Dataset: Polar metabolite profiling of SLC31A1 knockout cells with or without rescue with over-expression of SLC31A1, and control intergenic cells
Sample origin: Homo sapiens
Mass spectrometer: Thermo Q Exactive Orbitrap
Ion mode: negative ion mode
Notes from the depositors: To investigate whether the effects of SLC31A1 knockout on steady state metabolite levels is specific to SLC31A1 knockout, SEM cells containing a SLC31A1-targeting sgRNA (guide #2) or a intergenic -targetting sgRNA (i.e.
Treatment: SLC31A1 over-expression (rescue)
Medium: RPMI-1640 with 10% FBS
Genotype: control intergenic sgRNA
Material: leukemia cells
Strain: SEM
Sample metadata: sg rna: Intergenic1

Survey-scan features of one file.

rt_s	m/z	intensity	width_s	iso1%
516	278.057	1.4e8	10	-
516	309.063	1.0e8	13	10
516	308.067	2.5e7	13	-
516	336.062	9.3e6	16	-
516	249.042	8.3e6	3	10
517	307.048	3.7e8	7	10
517	306.052	9.4e7	6	-
517	335.043	8.7e7	8	10
517	337.058	4.4e7	15	11
517	334.047	2.3e7	7	-
517	276.041	1.2e7	6	11
517	263.058	8.3e6	6	10
517	295.048	4.0e6	5	7
518	277.037	4.6e7	6	11
518	305.032	1.6e7	7	11
518	96.970	1.5e7	13	-
518	304.036	3.9e6	7	-
520	163.025	2.2e8	13	5
520	103.004	8.9e7	13	3
520	239.004	2.6e7	7	3
520	141.031	1.2e7	8	5
520	320.998	6.5e6	17	8
520	334.059	4.4e6	5	10
520	323.079	4.4e6	5	9
521	266.999	1.4e7	8	-
521	269.014	6.8e6	8	-
521	238.007	6.4e6	8	-
521	316.981	6.3e6	6	13
521	92.928	5.9e6	6	-
521	344.976	5.4e6	9	13
521	138.020	4.2e6	46	-
521	266.002	3.8e6	8	-
522	364.991	4.7e6	17	16
523	190.036	6.6e7	11	-
523	236.988	6.4e6	11	-
523	160.025	6.0e6	13	-
523	229.976	5.4e6	21	-
523	181.992	3.8e6	17	-
525	145.014	5.5e7	13	6
525	88.040	8.2e6	13	-
525	88.004	6.5e6	11	-
525	115.004	3.9e6	24	-
526	198.954	6.5e6	16	-
529	118.051	1.4e7	6	-
529	210.932	1.0e7	13	-
529	286.912	8.5e6	11	-
529	232.925	7.2e6	12	-
529	92.928	6.9e6	11	-
529	94.925	4.2e6	17	-
529	172.958	3.7e6	14	-
529	362.994	3.6e6	7	-
530	394.965	1.5e8	12	17
531	208.935	2.6e7	14	-
531	96.970	1.4e7	6	-
531	371.019	1.2e7	11	15
531	182.009	1.1e7	27	-
531	164.840	5.7e6	11	-
531	162.842	5.2e6	13	-
532	308.099	1.2e7	9	11
532	129.019	7.7e7	10	5
532	215.033	5.0e7	14	7
532	118.051	2.7e7	5	5
532	191.020	2.7e7	13	6
532	154.062	2.6e7	8	7
532	163.073	2.0e7	8	-
532	130.051	1.0e7	8	-
532	123.061	6.5e6	8	-
532	85.030	5.4e6	11	-
532	363.038	3.6e6	11	22
534	331.072	1.7e8	7	11
534	231.062	2.4e7	6	10
534	272.089	1.5e7	7	11
534	334.076	8.7e6	7	-
534	87.009	1.0e8	6	4
535	268.018	3.8e6	6	-
536	165.040	4.5e8	10	6
536	168.012	1.2e8	8	7
536	161.009	8.4e7	10	6
536	255.992	6.0e7	7	9
536	195.051	3.2e7	8	7
536	269.014	1.7e7	5	2
536	292.072	1.5e7	13	10
536	99.009	1.4e7	8	-
536	212.002	1.3e7	10	11
536	242.080	1.3e7	13	-
536	89.024	1.1e7	8	-
536	117.019	8.4e6	10	-
536	291.969	8.1e6	7	10
536	71.014	7.7e6	8	-
536	353.090	5.2e6	4	10
536	138.014	4.9e6	8	-
536	379.033	4.3e6	6	13
537	307.048	6.2e6	5	15
537	364.057	6.0e6	6	-
537	353.053	4.0e7	12	12
537	365.053	2.5e7	6	13
537	335.043	2.3e7	10	11
537	337.059	2.3e7	5	11
537	309.064	1.8e7	5	9
537	352.057	1.1e7	11	-
537	98.967	8.4e6	33	-
537	136.892	8.2e6	16	-
537	334.047	6.4e6	8	-
537	265.037	5.8e6	13	6
537	191.037	5.3e6	16	-
537	179.020	5.0e6	11	5
537	336.062	5.0e6	5	-
537	308.067	3.8e6	6	-
538	368.088	3.8e6	9	-
539	134.895	2.4e7	14	-
539	132.868	4.8e6	35	-
540	339.074	2.3e8	11	11
540	369.085	1.6e7	9	12
540	197.808	3.9e6	10	-
542	338.078	5.8e7	11	-
544	394.965	5.3e8	3	17
544	153.997	6.1e7	14	-
544	306.985	5.1e7	3	13
544	790.938	3.0e7	6	34
544	257.981	1.3e7	3	-
544	364.991	6.4e6	3	13
544	362.993	4.7e6	3	14
544	128.035	4.3e6	41	-
544	275.013	4.0e6	3	13
544	259.984	4.0e6	3	-
550	139.985	5.3e6	18	-
551	295.885	4.2e6	29	8
552	153.997	2.8e7	10	-
555	124.007	3.6e6	5	-
556	394.965	2.4e8	3	17
556	306.985	2.3e7	3	11
556	257.982	8.9e6	3	13
556	790.938	7.5e6	6	32
558	135.030	8.2e6	6	-
559	540.055	5.2e6	14	17
560	145.062	5.0e7	13	5
560	171.041	6.6e6	11	7
560	127.051	3.8e6	13	-
561	662.103	5.6e6	14	-
561	218.067	4.6e6	11	9
563	217.035	1.6e7	13	9
564	456.087	6.7e6	14	16
566	124.007	7.1e7	14	2
566	94.981	3.1e7	26	-
569	131.046	1.8e7	11	4
571	94.981	3.2e7	10	-
572	394.965	2.6e8	3	16
572	153.997	4.7e7	24	-
572	306.985	2.5e7	3	11
572	790.938	1.1e7	6	33
572	257.981	1.1e7	3	12
574	188.056	2.4e7	13	7
574	161.045	7.0e6	13	6
580	194.906	8.7e6	18	-
580	229.976	8.6e6	11	8
582	94.981	3.0e7	13	-
582	138.020	4.0e6	11	-
584	106.996	5.5e6	35	-
585	153.997	4.3e7	13	-
585	129.019	5.9e6	21	5
585	74.025	5.1e6	8	-
587	104.035	4.7e6	14	-
588	214.049	1.9e7	13	5
588	297.912	4.0e6	23	12
591	168.028	3.7e6	16	-
593	329.112	8.6e6	10	12
593	146.046	4.5e8	13	6
593	174.041	2.7e8	13	7
593	128.035	7.2e7	16	5
593	182.059	3.1e7	14	6
593	96.970	2.9e7	18	-
593	102.056	2.5e7	13	5
593	244.059	1.9e7	12	7
593	130.051	1.6e7	13	4
593	168.043	1.1e7	16	-
593	152.060	4.5e6	11	-
593	78.959	4.0e6	5	-
593	280.036	3.9e6	11	5
593	114.020	3.8e6	14	-
593	315.081	3.7e6	13	16
595	218.035	5.0e6	13	-
596	218.067	7.3e6	11	11
601	132.030	1.0e7	13	4
603	394.965	2.3e8	3	16
603	153.997	7.6e7	21	-
603	304.061	2.8e7	13	10
603	306.985	2.2e7	3	12
603	257.982	7.2e6	3	12
603	426.937	4.8e6	3	15
603	137.041	4.2e6	13	-
603	364.991	4.0e6	3	19
604	503.055	9.8e7	12	20
604	506.059	6.5e6	13	17
604	75.009	3.7e6	13	-
607	171.006	3.1e7	10	3
607	221.030	5.5e6	10	-
609	270.932	6.4e6	10	-
609	106.996	5.2e6	11	-
610	426.023	1.5e7	12	11
615	277.943	1.2e8	17	7
